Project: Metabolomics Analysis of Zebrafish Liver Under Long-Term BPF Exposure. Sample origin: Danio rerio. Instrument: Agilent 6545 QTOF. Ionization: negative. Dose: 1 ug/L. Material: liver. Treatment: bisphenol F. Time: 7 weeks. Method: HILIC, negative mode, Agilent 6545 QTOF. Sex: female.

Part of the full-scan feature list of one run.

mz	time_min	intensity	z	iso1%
404.1	6.60	4.8e2	-	-
161.0	6.61	5.6e3	1	9
341.1	6.61	2.6e3	1	13
173.0	6.61	1.3e3	-	-
683.2	6.61	7.3e2	-	-
101.0	6.61	6.9e2	-	-
221.1	6.61	6.6e2	-	-
89.0	6.61	5.0e2	-	-
191.0	6.63	1.9e3	-	-
664.1	6.63	1.7e3	1	24
179.1	6.63	1.6e3	-	-
146.0	6.63	1.4e3	-	-
129.0	6.63	9.8e2	-	-
446.2	6.63	9.0e2	-	-
533.1	6.63	7.7e2	-	-
286.1	6.63	7.3e2	-	-
488.2	6.63	7.0e2	-	-
466.1	6.63	5.1e2	-	-
377.1	6.63	5.1e2	-	-
83.0	6.63	4.7e2	-	-
551.1	6.63	4.5e2	-	-
104.0	6.65	1.4e3	-	-
209.0	6.66	8.4e2	-	-
517.2	6.68	7.7e2	-	-
424.0	6.68	6.5e2	-	-
688.2	6.70	2.6e3	1	22
522.1	6.70	9.8e2	-	-
175.0	6.70	9.5e2	-	-
250.0	6.70	4.9e2	-	-
693.1	6.71	1.4e3	-	-
453.1	6.71	7.3e2	-	-
132.0	6.71	6.5e2	-	-
346.1	6.73	4.2e4	1	8
458.0	6.73	7.6e2	-	-
173.0	6.73	7.2e2	-	-
111.0	6.76	4.6e3	-	-
79.0	6.76	2.5e3	-	-
653.1	6.76	2.0e3	1	21
418.1	6.76	7.9e2	-	-
306.1	6.80	6.8e4	1	8
613.2	6.80	1.0e3	-	-
152.5	6.80	5.1e2	-	-
766.1	6.81	4.7e2	-	-
174.1	6.85	4.3e3	-	-
102.1	6.85	7.0e2	-	-
382.6	6.85	4.8e2	-	-
101.0	6.85	4.7e2	-	-
540.1	6.86	2.0e3	1	20
131.1	6.86	1.9e3	-	-
214.1	6.86	1.5e3	-	-
146.0	6.88	1.4e4	1	6
662.1	6.88	6.2e3	1	23
488.2	6.90	3.1e3	1	17
128.0	6.90	4.5e2	-	-
267.1	6.90	4.5e2	-	-
281.0	6.91	5.5e2	-	-
268.1	6.95	1.7e3	-	-
174.0	6.96	5.0e3	-	-
474.1	6.96	1.0e3	-	-
194.9	6.96	6.9e2	-	-
173.0	6.96	6.4e2	-	-
83.0	6.96	4.8e2	-	-
132.0	7.01	4.2e4	1	4
88.0	7.01	2.3e3	-	-
115.0	7.01	5.4e2	-	-
168.0	7.06	1.2e3	-	-
124.0	7.06	9.4e2	-	-
244.1	7.08	3.2e4	1	5
97.0	7.08	2.8e4	-	-
182.1	7.08	8.0e3	1	5
79.0	7.08	4.2e3	-	-
96.0	7.08	2.8e3	-	-
123.0	7.08	2.5e3	-	-
167.0	7.08	1.6e3	-	-
134.0	7.08	7.3e2	-	-
152.0	7.08	6.3e2	-	-
228.1	7.09	2.7e3	-	-
103.0	7.09	9.1e2	-	-
427.1	7.09	8.5e2	-	-
280.0	7.09	8.2e2	-	-
548.2	7.09	8.1e2	-	-
731.3	7.09	5.1e2	-	-
365.1	7.09	4.9e2	-	-
117.0	7.13	7.2e3	-	-
168.0	7.14	1.6e3	-	-
154.1	7.14	1.1e3	-	-
84.0	7.18	5.6e3	-	-
171.0	7.19	6.5e3	-	-
193.0	7.19	7.3e2	-	-
129.0	7.21	4.9e2	-	-
147.0	7.23	4.2e3	1	7
229.0	7.23	1.1e3	-	-
675.2	7.23	4.5e2	-	-
323.0	7.24	3.7e3	1	11
558.1	7.24	1.0e3	-	-
145.0	7.26	5.1e3	-	-
101.0	7.26	1.2e3	-	-
425.1	7.31	7.6e2	-	-
169.0	7.31	4.6e2	-	-
487.1	7.34	1.6e3	-	-
